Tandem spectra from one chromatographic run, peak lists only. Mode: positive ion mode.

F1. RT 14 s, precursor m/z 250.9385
(98.9761,11%)  (101.0087,34%)
(113.0079,11%)  (119.0189,81%)
(120.0205,13%)  (121.0198,11%)
(129.0027,47%)  (131.0190,31%)
(137.0294,33%)  (139.0258,10%)
(143.0193,48%)  (145.0178,9%)
(147.0138,100%)  (148.0146,20%)
(149.0142,15%)  (155.0181,15%)
(157.0326,10%)  (159.0126,15%)
(161.0291,57%)  (163.0282,11%)
(165.0234,13%)  (171.0150,11%)
(173.0299,21%)  (175.0288,11%)
(189.0231,10%)  (216.1255,12%)
(239.0601,13%)  (249.0453,12%)

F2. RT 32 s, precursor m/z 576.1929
(120.0810,71%)  (121.0845,6%)
(149.0591,5%)  (166.0862,100%)
(167.0897,11%)

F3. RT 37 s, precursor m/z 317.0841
(70.0665,7%)  (72.0822,6%)
(84.0459,6%)  (84.0827,8%)
(86.0975,32%)  (105.0337,30%)
(109.0302,7%)  (110.0729,9%)
(121.0292,6%)  (125.0587,13%)
(127.0412,7%)  (129.1047,9%)
(141.0145,7%)  (141.1003,5%)
(149.0600,62%)  (150.0645,11%)
(153.0556,100%)  (154.0569,8%)
(156.0694,8%)  (159.0902,18%)
(183.1104,9%)  (185.1644,8%)
(195.0293,7%)  (195.0663,31%)
(215.1384,6%)  (273.0952,6%)
(315.1062,23%)  (317.0857,13%)

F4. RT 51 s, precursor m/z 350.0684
(111.0030,21%)  (120.0082,35%)
(129.0176,16%)  (134.0051,29%)
(139.0027,18%)  (143.0098,72%)
(144.0079,25%)  (148.0198,19%)
(153.0120,31%)  (156.9992,25%)
(157.0249,100%)  (157.0495,23%)
(158.9964,18%)  (166.0028,38%)
(167.9989,16%)  (173.0115,19%)
(177.0078,18%)  (182.0153,23%)
(189.0041,25%)  (191.0226,28%)
(203.0207,75%)  (205.0165,22%)
(217.0363,19%)  (233.0331,17%)
(240.0385,35%)  (251.0436,16%)
(267.0031,15%)  (295.0356,15%)

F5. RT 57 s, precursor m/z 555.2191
(146.0599,10%)  (188.0707,100%)
(189.0737,13%)  (205.0974,28%)

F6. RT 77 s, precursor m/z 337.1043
(85.0314,6%)  (99.0460,5%)
(103.0411,8%)  (109.0298,9%)
(119.0477,25%)  (127.0359,5%)
(147.0443,100%)  (152.0721,6%)
(164.0706,10%)  (179.0300,5%)
(337.1020,6%)

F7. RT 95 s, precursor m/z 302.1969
(86.0957,7%)  (108.0797,9%)
(135.1148,8%)  (138.0926,9%)
(151.0721,4%)  (164.1407,11%)
(168.1034,4%)  (194.1504,5%)
(210.1122,48%)  (224.1661,20%)
(228.1218,15%)  (242.1762,6%)
(266.1739,54%)  (267.1797,6%)
(284.1855,100%)  (285.1888,11%)
(302.1966,54%)

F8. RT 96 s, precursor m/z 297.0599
(84.0450,5%)  (95.0518,6%)
(101.0227,4%)  (105.0344,100%)
(106.0412,8%)  (119.0703,4%)
(120.0810,30%)  (123.0474,4%)
(136.0766,5%)  (145.0732,8%)
(147.0424,4%)  (162.0900,5%)
(165.0555,4%)  (222.1105,11%)
(250.1072,14%)

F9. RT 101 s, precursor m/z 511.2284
(99.0446,4%)  (103.0418,6%)
(109.0280,4%)  (116.0697,4%)
(127.0385,30%)  (144.0825,5%)
(145.0490,16%)  (147.0453,21%)
(158.0907,12%)  (160.0762,84%)
(161.0802,9%)  (175.1165,7%)
(184.0753,5%)  (187.0602,8%)
(202.0822,7%)  (205.0711,4%)
(205.1318,8%)  (229.0712,6%)
(271.0804,7%)  (317.1212,7%)
(322.1203,7%)  (337.1020,7%)
(350.2321,14%)  (351.2378,7%)
(353.1839,32%)  (415.1305,4%)
(449.2291,6%)  (511.2294,100%)

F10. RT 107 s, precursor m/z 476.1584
(105.0714,5%)  (133.0635,22%)
(134.0660,4%)  (161.0598,100%)
(162.0636,16%)  (193.0858,47%)
(194.0884,8%)

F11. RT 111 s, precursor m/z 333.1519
(93.0704,6%)  (95.0512,9%)
(105.0339,88%)  (106.0375,5%)
(107.0854,4%)  (149.0594,100%)
(150.0627,8%)  (151.1111,5%)
(333.1540,35%)

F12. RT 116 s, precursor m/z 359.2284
(86.0983,4%)  (105.0338,7%)
(119.0498,14%)  (147.0445,100%)
(148.0477,7%)  (151.0401,4%)
(157.1333,5%)  (163.0381,5%)
(163.0758,7%)  (177.0540,12%)
(185.1310,4%)

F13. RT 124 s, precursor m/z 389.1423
(86.0977,3%)  (119.0500,4%)
(120.0784,2%)  (127.0375,3%)
(129.1013,5%)  (145.0311,2%)
(147.0435,8%)  (157.0984,3%)
(175.0388,11%)  (177.0549,6%)
(185.0414,21%)  (207.0641,13%)
(208.0695,2%)  (209.0428,2%)
(215.1360,3%)  (219.0195,2%)
(225.1096,5%)  (227.0908,6%)
(237.0276,2%)  (245.0977,4%)
(279.0767,4%)  (301.1226,2%)
(327.1408,10%)  (328.1413,2%)
(329.1193,5%)  (343.1378,2%)
(387.1605,2%)  (389.1416,100%)

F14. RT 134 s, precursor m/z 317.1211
(86.0965,7%)  (105.0352,28%)
(149.0269,5%)  (149.0594,100%)
(150.0637,14%)  (199.1844,5%)
(284.1835,5%)  (317.1212,17%)

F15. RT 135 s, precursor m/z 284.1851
(91.0548,4%)  (97.0649,5%)
(98.9752,7%)  (100.0765,7%)
(102.0911,4%)  (112.0738,7%)
(114.0902,6%)  (121.0909,4%)
(121.1010,5%)  (135.1165,11%)
(142.0482,6%)  (146.1039,4%)
(147.0429,7%)  (149.1283,4%)
(156.1032,5%)  (158.9952,8%)
(159.1171,4%)  (164.1438,9%)
(177.0052,6%)  (194.1546,6%)
(219.0148,6%)  (237.0323,4%)
(248.1644,5%)  (261.0677,4%)
(279.0772,10%)  (284.1855,100%)

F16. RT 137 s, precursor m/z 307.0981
(85.0299,7%)  (97.0296,6%)
(99.0453,11%)  (103.0407,22%)
(105.0339,25%)  (109.0242,6%)
(119.0499,7%)  (127.0392,36%)
(130.0662,50%)  (131.0656,5%)
(132.0459,18%)  (145.0369,5%)
(150.9703,6%)  (157.0752,43%)
(158.0599,86%)  (159.0654,5%)
(175.0880,33%)  (176.0933,6%)
(201.0634,14%)  (203.0798,8%)
(225.0727,5%)  (305.1582,100%)

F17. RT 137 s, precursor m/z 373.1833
(86.0978,13%)  (147.0469,22%)
(153.0555,27%)  (193.0465,21%)
(195.1364,15%)  (199.1773,5%)
(201.0369,34%)  (203.0521,14%)
(371.1672,19%)  (373.1841,100%)

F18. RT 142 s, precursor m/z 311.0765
(95.0503,8%)  (98.9744,5%)
(105.0340,100%)  (106.0385,6%)
(110.0696,6%)  (119.0523,4%)
(121.0276,25%)  (144.1018,11%)
(149.0586,20%)

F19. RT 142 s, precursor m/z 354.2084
(119.0496,6%)  (120.0806,8%)
(129.1039,7%)  (133.0276,8%)
(145.0291,7%)  (147.0443,27%)
(177.0559,16%)  (178.0233,8%)
(193.0497,100%)  (194.0535,13%)

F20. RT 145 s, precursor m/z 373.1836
(110.0722,1%)  (119.0506,3%)
(127.0395,1%)  (129.1036,1%)
(147.0441,18%)  (148.0460,2%)
(173.1365,1%)  (177.0569,1%)
(186.0722,2%)  (193.0474,4%)
(203.0510,3%)  (215.1426,2%)
(219.0174,1%)  (233.1517,2%)
(234.1627,1%)  (251.1647,1%)
(289.0885,1%)  (371.1693,5%)
(373.1831,100%)

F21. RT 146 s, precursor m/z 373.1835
(119.0510,5%)  (121.0289,3%)
(129.1047,2%)  (145.0286,1%)
(147.0448,22%)  (148.0475,4%)
(149.0978,2%)  (150.0602,1%)
(158.9948,1%)  (177.0078,2%)
(177.0604,2%)  (186.0714,1%)
(211.1311,2%)  (215.1446,2%)
(216.1476,1%)  (219.0189,1%)
(233.1515,1%)  (237.0258,1%)
(289.0893,1%)  (371.1685,6%)
(373.1823,100%)

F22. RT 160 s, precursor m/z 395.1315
(120.0818,20%)  (127.0371,9%)
(133.0667,7%)  (145.0284,7%)
(147.0448,11%)  (161.0584,5%)
(177.0557,7%)  (185.0385,6%)
(186.0528,5%)  (211.1342,5%)
(217.0449,7%)  (232.0720,64%)
(233.0768,34%)  (237.0302,11%)
(364.1150,9%)  (395.1299,100%)

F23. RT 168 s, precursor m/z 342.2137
(86.0975,6%)  (137.0596,100%)
(138.0628,11%)  (151.0757,4%)
(163.0764,5%)  (164.0831,9%)
(179.0706,57%)  (180.0752,16%)
(181.0858,52%)  (183.1507,4%)
(195.1016,56%)  (225.1121,19%)
(253.1662,9%)

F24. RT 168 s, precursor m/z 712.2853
(181.0859,9%)  (195.1015,20%)
(225.1122,100%)  (226.1156,13%)

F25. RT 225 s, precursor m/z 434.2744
(271.0618,7%)  (283.0599,94%)
(283.6916,8%)  (284.0637,15%)
(295.0600,7%)  (309.0753,14%)
(313.0705,100%)  (314.0738,16%)
(323.0919,17%)  (337.0709,33%)
(338.0739,8%)  (349.0699,17%)
(351.0836,5%)  (361.0711,10%)
(367.0820,8%)  (379.0815,21%)
(397.0923,16%)  (415.1019,5%)

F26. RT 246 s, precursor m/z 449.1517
(120.0807,6%)  (133.0601,6%)
(195.0294,10%)  (203.0331,6%)
(215.0340,4%)  (231.0291,100%)
(232.0320,11%)  (233.0437,17%)
(245.0436,6%)  (263.0546,5%)
(299.0900,8%)  (303.0888,6%)

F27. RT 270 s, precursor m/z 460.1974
(144.1019,100%)  (145.1051,8%)
(297.0555,31%)  (299.0528,21%)
(460.1970,26%)

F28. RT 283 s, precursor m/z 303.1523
(186.0822,4%)  (191.0755,3%)
(192.0795,2%)  (197.0767,2%)
(198.0664,4%)  (200.0790,3%)
(203.0337,4%)  (206.0806,3%)
(207.0723,3%)  (212.0995,3%)
(213.1086,3%)  (218.1012,3%)
(220.0979,3%)  (221.1033,3%)
(227.1042,4%)  (240.1236,3%)
(250.1017,8%)  (256.1019,17%)
(265.1073,28%)  (266.1474,2%)
(279.1398,4%)  (280.1486,2%)
(285.1410,4%)  (288.1475,20%)
(289.1555,4%)  (294.1470,42%)
(295.1488,3%)  (303.1523,100%)

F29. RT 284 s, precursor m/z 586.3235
(242.1132,5%)  (294.1467,7%)
(303.1520,100%)  (304.1542,7%)
(327.2025,7%)  (355.1983,10%)
(454.2652,7%)  (561.3364,8%)
(567.3514,8%)  (571.3215,11%)
(575.2866,4%)  (577.3181,8%)
(577.8198,7%)  (586.3232,74%)

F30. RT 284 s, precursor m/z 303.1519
(186.0842,3%)  (191.0766,3%)
(194.1143,2%)  (198.0659,3%)
(203.0344,3%)  (207.0717,2%)
(207.1038,2%)  (212.0995,3%)
(213.1053,2%)  (218.0997,3%)
(221.1065,2%)  (227.1066,2%)
(235.1367,2%)  (240.1295,3%)
(250.1017,7%)  (256.1037,12%)
(265.1086,28%)  (274.1512,3%)
(279.1421,3%)  (280.1506,2%)
(285.1411,2%)  (288.1474,17%)
(289.1522,5%)  (294.1465,42%)
(295.1497,2%)  (303.1525,100%)

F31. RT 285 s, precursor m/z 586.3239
(242.1133,6%)  (294.1468,9%)
(303.1521,100%)  (304.1538,8%)
(327.2027,8%)  (355.1975,11%)
(454.2648,8%)  (561.3378,9%)
(567.3478,7%)  (571.3218,11%)
(572.3232,4%)  (575.2866,5%)
(577.3185,10%)  (577.8211,6%)
(586.3235,73%)

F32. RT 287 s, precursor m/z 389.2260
(265.1078,6%)  (288.1471,6%)
(294.1480,16%)  (303.1523,100%)
(304.1560,6%)

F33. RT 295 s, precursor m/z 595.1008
(297.0556,100%)  (298.0589,15%)
(299.0528,53%)  (300.0561,8%)
(301.0502,6%)

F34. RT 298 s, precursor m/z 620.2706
(161.0604,10%)  (176.0550,4%)
(207.0645,5%)  (289.9431,5%)
(291.9362,5%)  (331.9527,9%)
(351.9628,7%)  (393.9703,19%)
(413.9742,12%)  (415.9725,13%)
(455.9879,16%)  (457.9845,5%)
(475.9944,19%)  (477.9888,36%)
(540.0062,100%)  (541.0094,12%)
(558.0175,36%)  (559.0217,4%)

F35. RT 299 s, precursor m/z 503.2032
(87.0569,17%)  (127.0399,7%)
(131.0470,5%)  (133.0607,34%)
(133.1001,5%)  (147.0454,16%)
(161.1333,6%)  (179.0688,7%)
(193.0504,6%)  (199.1093,8%)
(200.1147,16%)  (201.0171,26%)
(203.0323,6%)  (203.1815,5%)
(215.0348,6%)  (217.0133,100%)
(218.0192,23%)  (219.0285,33%)
(220.0321,5%)  (229.0135,6%)
(231.0309,8%)  (241.0516,5%)
(285.0752,53%)  (286.0787,9%)
(303.0871,11%)  (434.1355,14%)
(435.1331,9%)  (503.2017,10%)

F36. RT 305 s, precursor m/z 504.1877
(121.1029,14%)  (127.0416,14%)
(145.0992,12%)  (147.0440,18%)
(147.1181,16%)  (161.1345,10%)
(173.1337,9%)  (201.0178,25%)
(201.1661,14%)  (203.1798,36%)
(207.0660,14%)  (211.1517,9%)
(217.0128,100%)  (218.0159,22%)
(219.0297,29%)  (229.0129,8%)
(231.0277,9%)  (257.0815,8%)
(285.0750,55%)  (286.0774,11%)
(289.0529,19%)  (297.0539,27%)
(298.0603,8%)  (299.0525,20%)
(303.0837,12%)  (395.2624,9%)
(413.2687,14%)  (504.1868,9%)

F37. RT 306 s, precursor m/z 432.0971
(207.0652,97%)  (208.0683,9%)
(229.0474,52%)  (244.0504,39%)
(247.0582,9%)  (253.0546,100%)
(254.0578,6%)  (338.0732,15%)

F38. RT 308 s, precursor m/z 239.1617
(105.0343,29%)  (163.0724,12%)
(168.0759,10%)  (200.0674,26%)
(227.0595,100%)  (239.1618,96%)

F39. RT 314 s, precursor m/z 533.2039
(100.0775,11%)  (115.0999,9%)
(160.0970,100%)  (161.0612,5%)
(161.1009,13%)  (184.0739,56%)
(185.0792,7%)  (186.1119,23%)
(201.0184,59%)  (202.0203,7%)
(203.0334,6%)  (217.0130,88%)
(218.0186,12%)  (219.0294,57%)
(220.0311,6%)  (228.1581,6%)
(231.0289,10%)  (235.0242,4%)
(245.1625,7%)  (285.0756,38%)
(286.0797,8%)  (303.0845,18%)
(461.1691,22%)  (462.1724,11%)
(530.2383,12%)  (531.2412,7%)

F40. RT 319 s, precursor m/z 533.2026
(127.0389,4%)  (147.0429,6%)
(160.0977,12%)  (173.0217,5%)
(177.0567,7%)  (184.0740,7%)
(201.0182,91%)  (202.0236,15%)
(203.0361,10%)  (217.0137,100%)
(218.0170,12%)  (219.0290,63%)
(220.0339,8%)  (229.0121,6%)
(231.0287,8%)  (253.0473,6%)
(257.0872,4%)  (259.0610,6%)
(281.0417,6%)  (285.0759,38%)
(286.0781,5%)  (287.0946,4%)
(297.0551,4%)  (303.0858,21%)
(304.0893,7%)  (309.0399,6%)
(375.6799,9%)

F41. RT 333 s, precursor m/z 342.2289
(105.0332,18%)  (107.0867,6%)
(147.0488,6%)  (149.0634,5%)
(161.0579,7%)  (193.0477,6%)
(269.0406,7%)  (284.0674,28%)
(285.0782,6%)  (312.0630,19%)
(313.0704,21%)  (315.0496,8%)
(329.0653,8%)  (330.0738,100%)
(331.0784,9%)

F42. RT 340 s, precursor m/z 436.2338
(150.0549,5%)  (164.0707,31%)
(178.0869,7%)  (274.1801,100%)
(275.1835,20%)

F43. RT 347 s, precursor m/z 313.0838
(149.0599,13%)  (160.0167,4%)
(175.0394,37%)  (188.0104,12%)
(193.0498,33%)  (203.0338,37%)
(215.0336,8%)  (217.0143,6%)
(218.0211,44%)  (230.0195,7%)
(231.0285,100%)  (233.0442,46%)
(277.1068,9%)

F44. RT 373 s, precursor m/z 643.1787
(139.0378,3%)  (231.0293,3%)
(254.0188,11%)  (280.2615,4%)
(298.2727,6%)  (299.2733,3%)
(309.0756,6%)  (316.2816,30%)
(317.2921,9%)  (333.2011,15%)
(335.2571,7%)  (337.1053,11%)
(339.0838,8%)  (357.0956,10%)
(358.1060,5%)  (643.1785,100%)

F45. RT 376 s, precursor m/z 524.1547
(177.0547,8%)  (244.0616,17%)
(272.0544,100%)  (273.0598,20%)
(274.0674,4%)  (464.1320,21%)
(465.1432,8%)  (524.1558,31%)

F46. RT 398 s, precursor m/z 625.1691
(540.0063,11%)  (622.0291,100%)
(623.0321,19%)  (625.1698,6%)

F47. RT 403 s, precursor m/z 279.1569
(86.0972,22%)  (98.9861,8%)
(104.1066,23%)  (112.9926,5%)
(118.9198,4%)  (125.0003,61%)
(128.9865,5%)  (130.9984,8%)
(136.9311,15%)  (137.0284,5%)
(139.0334,9%)  (146.9985,5%)
(150.0404,6%)  (154.9413,21%)
(162.9492,11%)  (166.0636,11%)
(172.9517,14%)  (180.9558,20%)
(181.0271,18%)  (184.0729,100%)
(185.0747,5%)  (190.9641,21%)
(192.9589,5%)  (198.9672,20%)
(216.9779,33%)  (228.9789,7%)
(240.1010,45%)  (257.1066,8%)

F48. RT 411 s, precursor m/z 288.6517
(160.1126,9%)  (171.1040,28%)
(172.1077,5%)  (186.1282,100%)
(187.1307,16%)  (242.1891,24%)
(243.1935,4%)

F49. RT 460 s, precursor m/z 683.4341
(89.0603,1%)  (133.0868,2%)
(144.0751,1%)  (177.1148,1%)
(184.0711,1%)  (203.0291,1%)
(217.0172,1%)  (225.0181,1%)
(227.0536,3%)  (231.0271,1%)
(233.0393,1%)  (245.0547,1%)
(277.0016,1%)  (285.0766,1%)
(317.1057,1%)  (342.3312,1%)
(349.1981,1%)  (350.2044,2%)
(350.7129,1%)  (361.1430,1%)
(463.0532,1%)  (501.2318,1%)
(524.3675,1%)  (525.2855,1%)
(573.0976,1%)  (657.3745,1%)
(683.4340,100%)

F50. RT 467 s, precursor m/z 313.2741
(71.0892,13%)  (105.0359,36%)
(149.0617,100%)  (296.3314,41%)
(297.3332,13%)  (313.2764,42%)

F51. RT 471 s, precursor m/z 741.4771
(133.0866,1%)  (177.1112,1%)
(184.0739,1%)  (262.2255,1%)
(306.2541,1%)  (599.5010,1%)
(738.5281,1%)  (739.4666,1%)
(741.4775,100%)

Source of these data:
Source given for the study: food metagenome
Acquired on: maXis
This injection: material: Lemon_peel; food category: food_source_plant; setting: solid material, frozen; method: C18 reverse phase UHPLC, ESI positive, Bruker maXis impact HD; extract: ethanol-water (19:1)
Project: GFOP - Food - Beverage - Data set 1
